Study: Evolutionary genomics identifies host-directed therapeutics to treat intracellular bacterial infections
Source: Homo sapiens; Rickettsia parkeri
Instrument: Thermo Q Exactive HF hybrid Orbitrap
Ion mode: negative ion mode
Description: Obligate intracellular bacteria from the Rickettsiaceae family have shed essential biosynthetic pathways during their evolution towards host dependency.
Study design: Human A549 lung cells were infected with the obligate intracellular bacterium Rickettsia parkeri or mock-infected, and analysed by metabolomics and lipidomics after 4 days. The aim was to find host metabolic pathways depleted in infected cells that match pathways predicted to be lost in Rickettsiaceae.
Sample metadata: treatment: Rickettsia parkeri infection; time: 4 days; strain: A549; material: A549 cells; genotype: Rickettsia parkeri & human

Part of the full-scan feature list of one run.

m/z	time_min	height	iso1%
170.8708	1.03	1.2e6	-
172.8678	1.03	7.3e5	-
192.9285	1.03	4.9e5	-
146.9237	1.03	3.7e5	-
82.9542	1.03	3.5e5	-
96.9696	1.03	2.6e5	-
194.9242	1.03	2.1e5	-
174.8648	1.03	1.1e5	-
98.0248	1.04	8.6e5	-
96.0092	1.04	8.0e5	-
258.9159	1.04	7.7e5	-
111.0201	1.04	6.6e5	-
117.0206	1.04	5.8e5	-
203.9367	1.04	3.7e5	-
321.8721	1.04	1.2e5	-
148.9187	1.04	1.0e5	-
134.0472	1.04	4.9e5	-
223.7984	1.04	4.4e5	-
184.9380	1.04	4.2e5	-
180.9730	1.04	3.1e5	-
221.8007	1.04	2.9e5	-
326.9035	1.04	2.8e5	-
114.0196	1.04	2.3e5	-
225.7960	1.04	2.3e5	-
186.9337	1.04	2.2e5	-
100.0041	1.04	2.0e5	-
349.8672	1.04	1.5e5	-
248.8872	1.04	1.2e5	-
72.9931	1.04	1.1e5	-
316.8748	1.04	1.0e5	-
102.0197	1.04	9.7e4	-
89.0245	1.05	7.9e5	-
102.9568	1.05	7.8e5	-
299.2592	1.05	7.2e5	-
152.0353	1.05	6.7e5	-
299.9192	1.05	5.8e5	14
197.0203	1.05	4.3e5	-
104.9538	1.05	2.9e5	-
268.0683	1.05	2.8e5	-
361.1667	1.05	2.7e5	-
248.9607	1.05	2.2e5	-
128.9596	1.05	1.9e5	-
363.8764	1.05	1.3e5	-
319.2279	1.05	1.2e5	-
337.2056	1.06	1.0e6	16
116.9285	1.06	7.7e5	-
232.9315	1.06	6.5e5	17
172.9913	1.06	4.6e5	-
92.9280	1.06	4.5e5	-
151.0400	1.06	4.5e5	-
199.1339	1.06	4.3e5	-
229.9372	1.06	3.0e5	-
94.9251	1.06	2.7e5	-
227.1290	1.06	2.5e5	-
101.0244	1.06	2.0e5	-
297.2434	1.06	1.9e5	-
390.8705	1.06	1.9e5	27
140.9860	1.06	1.8e5	-
233.9300	1.06	1.6e5	-
289.8906	1.06	1.6e5	-
119.9469	1.06	1.2e5	-
187.0069	1.06	1.2e5	-
161.8424	1.06	1.2e5	-
118.0296	1.06	1.1e5	-
167.8366	1.06	1.0e5	-
163.8396	1.06	1.0e5	-
221.9029	1.07	6.8e5	-
205.8397	1.07	6.4e5	-
279.1636	1.07	5.1e5	-
223.9000	1.07	2.2e5	-
215.8685	1.07	2.1e5	-
279.1967	1.07	1.5e5	-
169.8339	1.07	1.3e5	-
177.9130	1.07	1.2e5	-
323.1898	1.07	1.1e5	-
253.1447	1.07	6.9e5	13
207.8367	1.07	6.5e5	-
201.8020	1.07	5.5e5	-
259.8162	1.07	5.3e5	-
193.8155	1.07	2.9e5	-
209.8338	1.07	2.3e5	-
153.8685	1.07	2.0e5	-
209.1548	1.07	1.5e5	-
185.0505	1.07	1.4e5	-
155.8656	1.07	1.3e5	-
219.8452	1.07	9.8e4	-
116.9285	1.08	1.0e6	-
333.1355	1.08	6.0e5	-
323.1066	1.08	4.6e5	-
144.0454	1.08	4.1e5	-
148.0706	1.08	3.0e5	-
239.1288	1.08	2.2e5	-
249.1496	1.08	2.1e5	-
180.0666	1.08	1.5e5	-
127.0400	1.08	1.5e5	-
241.1446	1.08	1.4e5	-
96.9601	1.08	1.4e5	-
325.1036	1.08	1.3e5	-
154.0146	1.08	1.2e5	-
166.9784	1.08	1.1e5	-
